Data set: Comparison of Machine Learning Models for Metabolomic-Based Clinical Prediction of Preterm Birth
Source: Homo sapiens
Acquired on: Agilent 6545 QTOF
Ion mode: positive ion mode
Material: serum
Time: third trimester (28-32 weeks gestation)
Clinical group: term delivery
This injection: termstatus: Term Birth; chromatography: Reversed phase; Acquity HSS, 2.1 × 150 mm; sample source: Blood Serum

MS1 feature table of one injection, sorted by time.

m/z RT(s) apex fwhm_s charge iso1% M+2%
503.827 454 9.6e2 10 - - -
206.151 454 9.6e2 4 - - -
495.313 454 8.6e2 10 - - -
506.305 454 3.7e3 9 1 18 -
528.318 454 3.0e3 9 2 52 -
550.331 454 2.3e3 10 1 22 -
637.411 454 2.2e3 9 1 38 -
572.344 454 1.6e3 9 2 60 -
393.187 454 1.5e3 4 1 22 -
447.255 454 1.3e3 18 1 46 -
616.370 454 8.9e2 9 2 69 -
681.437 454 2.9e3 10 1 29 -
302.214 455 6.4e3 3 1 16 -
418.754 455 1.9e3 9 2 35 -
149.023 455 8.8e2 4 - - -
259.094 455 2.8e3 4 1 17 -
440.767 455 2.0e3 9 - - -
459.801 455 1.3e3 10 - - -
219.135 455 1.0e3 15 - - -
451.228 455 8.3e2 4 - - -
230.247 455 1.4e3 6 - - -
407.261 455 8.2e2 11 - - -
374.226 456 2.0e3 10 - - -
405.250 456 1.9e3 3 - - -
593.385 456 1.4e3 10 - - -
148.562 456 1.5e3 4 - - -
199.132 456 1.2e3 4 - - -
136.059 456 1.1e3 4 - - -
91.054 456 9.5e2 5 - - -
239.125 457 4.4e3 5 1 14 -
491.281 457 1.1e3 16 - - -
289.176 457 2.3e3 4 1 21 -
301.140 457 1.6e3 4 1 27 -
281.135 458 1.4e3 8 - - -
549.358 458 8.9e2 10 - - -
423.196 458 1.2e3 13 - - -
304.283 458 1.0e3 4 - - -
288.289 458 8.9e2 4 - - -
185.154 458 8.2e2 3 - - -
335.182 459 4.5e3 4 1 17 -
367.171 459 1.2e3 5 - - -
421.181 459 4.4e3 4 1 20 -
505.333 459 4.1e3 7 1 28 -
409.218 459 3.5e3 4 1 20 -
244.263 459 2.1e3 3 1 14 -
172.170 459 1.3e3 4 - - -
133.557 460 1.9e3 4 - - -
286.143 460 6.0e3 3 1 19 -
249.109 460 1.3e3 4 - - -
231.096 460 1.1e3 3 - - -
513.294 460 8.1e2 9 - - -
277.140 460 2.8e3 5 - - -
98.096 461 2.2e3 4 - - -
469.268 461 9.8e2 10 2 49 -
425.242 461 9.4e2 12 2 60 -
307.150 461 1.9e3 5 1 19 -
267.156 461 1.2e3 8 - - -
295.187 461 8.4e2 6 - - -
315.215 462 4.3e3 6 1 15 -
285.167 462 1.1e3 4 - - -
206.117 462 1.3e3 3 - - -
122.964 462 1.0e3 80 - - -
240.231 462 2.5e3 3 1 13 -
203.104 462 2.5e3 4 1 17 -
365.276 462 2.4e3 3 1 28 -
181.122 462 1.8e3 5 - - -
198.185 462 8.5e2 4 - - -
228.195 463 4.8e3 8 1 15 -
519.292 463 2.1e3 4 1 27 -
289.141 463 1.9e3 4 1 14 -
229.263 463 1.9e3 5 - - -
268.188 463 1.8e3 9 - - -
288.645 463 1.4e3 7 - - -
541.272 463 1.1e3 4 1 29 -
397.182 463 1.5e3 6 1 24 -
279.156 464 3.7e3 5 1 17 -
231.062 464 2.3e3 4 1 13 -
297.130 464 2.2e3 4 1 17 -
253.140 464 1.1e3 5 - - -
304.283 464 6.3e3 3 1 15 -
407.202 464 5.4e3 6 1 20 -
237.145 464 2.7e3 9 - - -
89.507 464 2.4e3 91 - - -
271.189 465 3.9e3 4 1 16 -
208.133 465 6.7e3 4 1 12 -
289.200 465 4.0e3 3 1 15 -
184.590 465 1.5e3 4 2 20 -
164.077 465 9.7e2 4 - - -
333.165 465 1.2e3 7 - - -
162.128 465 8.1e2 4 - - -
302.267 466 1.1e3 4 - - -
441.208 466 1.7e3 4 1 26 -
329.194 466 1.0e3 4 - - -
905.396 466 9.1e2 3 1 40 -
125.986 467 3.7e3 130 - - -
363.213 467 1.2e3 5 1 23 -
316.187 467 9.3e2 4 - - -
255.167 467 4.7e3 4 1 12 -
289.104 467 1.3e3 4 - - -
356.278 468 2.3e3 4 1 27 -
68.993 468 1.8e3 99 - - -
615.260 469 1.8e3 3 1 27 -
283.151 469 1.4e3 5 - - -
244.263 469 3.5e3 4 1 19 -
172.170 469 2.3e3 4 - - -
313.161 469 1.5e3 4 1 17 -
339.176 470 1.4e3 5 1 20 -
208.065 470 1.1e3 4 - - -
359.181 470 8.3e2 9 - - -
252.229 470 8.2e2 5 - - -
281.171 470 3.3e3 6 1 15 -
405.186 470 2.2e3 4 1 23 -
180.136 471 3.2e3 4 1 11 -
391.207 471 1.4e3 5 - - -
253.176 471 1.6e3 4 - - -
304.283 472 4.7e3 4 1 17 -
251.124 472 2.7e3 5 1 11 -
250.114 472 1.5e3 5 2 26 -
579.853 472 1.2e3 10 - - -
119.067 472 9.0e2 4 - - -
132.003 472 2.6e3 86 - - -
486.361 472 9.6e2 11 - - -
536.341 472 9.6e2 11 - - -
667.418 472 9.4e2 13 - - -
178.159 472 9.1e2 4 - - -
579.363 472 2.9e3 11 1 24 -
247.166 472 1.9e3 4 - - -
601.364 472 1.6e3 10 2 67 -
200.164 472 1.1e3 4 - - -
411.197 473 2.0e3 4 1 22 -
209.114 473 1.0e3 12 - - -
623.879 473 8.5e2 6 - - -
623.390 473 1.8e3 12 1 27 -
293.134 473 1.6e3 6 - - -
557.338 473 2.7e3 9 2 55 -
359.239 474 5.8e3 9 1 16 -
535.827 474 1.8e3 10 - - -
442.335 474 1.1e3 11 - - -
491.313 474 6.8e3 10 1 18 -
535.338 474 5.1e3 10 - - -
480.308 474 8.8e2 10 - - -
510.834 474 1.1e3 11 2 52 -
320.182 474 9.7e2 4 - - -
160.956 474 8.5e2 84 - - -
491.801 475 1.9e3 10 - - -
322.200 475 1.8e3 3 1 25 -
513.312 475 3.8e3 10 2 51 -
488.821 475 1.2e3 9 2 50 -
147.030 475 1.1e3 123 - - -
554.861 475 8.2e2 9 - - -
367.171 475 2.0e3 4 1 21 -
295.150 476 3.4e3 4 1 17 -
469.788 476 1.7e3 12 2 37 -
309.166 476 1.5e3 5 1 21 -
532.848 476 1.1e3 11 - - -
466.808 476 1.0e3 10 2 57 -
633.254 477 4.8e3 3 1 27 -
302.268 477 3.8e3 4 1 18 -
315.213 477 3.7e3 5 - - -
469.286 477 4.0e3 11 - - -
328.150 477 1.1e3 3 - - -
175.024 477 1.0e3 5 - - -
238.020 477 4.9e3 3 2 26 -
150.016 477 4.1e3 4 - - -
302.999 477 2.5e3 4 1 14 -
129.001 477 1.9e3 4 - - -
162.039 477 1.2e3 4 - - -
180.011 477 1.1e3 4 - - -
459.067 477 1.1e3 4 1 30 -
258.534 478 5.1e3 3 2 30 -
219.047 478 3.5e3 5 1 13 -
179.014 478 2.7e3 4 2 29 -
180.963 478 2.5e3 4 - - -
178.013 478 2.4e3 4 2 27 -
150.513 478 1.6e3 4 - - -
158.519 478 1.4e3 4 2 33 -
236.074 478 1.3e3 4 - - -
171.027 478 9.3e2 4 - - -
321.166 478 6.9e3 3 1 15 -
447.775 478 1.7e3 10 - - -
347.040 478 1.5e3 3 2 48 -
249.109 478 2.5e3 4 - - -
224.073 478 1.7e3 4 - - -
270.205 478 1.6e3 4 - - -
444.795 478 8.2e2 11 - - -
292.187 479 6.1e3 3 1 14 -
303.156 479 4.3e3 4 1 17 -
385.221 479 3.6e3 4 1 19 -
425.260 479 3.3e3 11 2 38 -
367.211 479 2.5e3 5 1 22 9
212.087 479 1.5e3 3 2 19 -
783.505 479 8.9e2 10 1 39 -
286.273 480 2.9e3 4 1 16 -
413.136 480 1.1e3 10 - - -
379.207 480 1.0e3 5 - - -
325.161 480 8.6e2 8 - - -
172.170 480 6.3e3 4 1 11 -
249.205 480 9.9e2 5 - - -
439.228 481 2.0e3 4 1 22 -
194.151 481 8.2e2 4 - - -
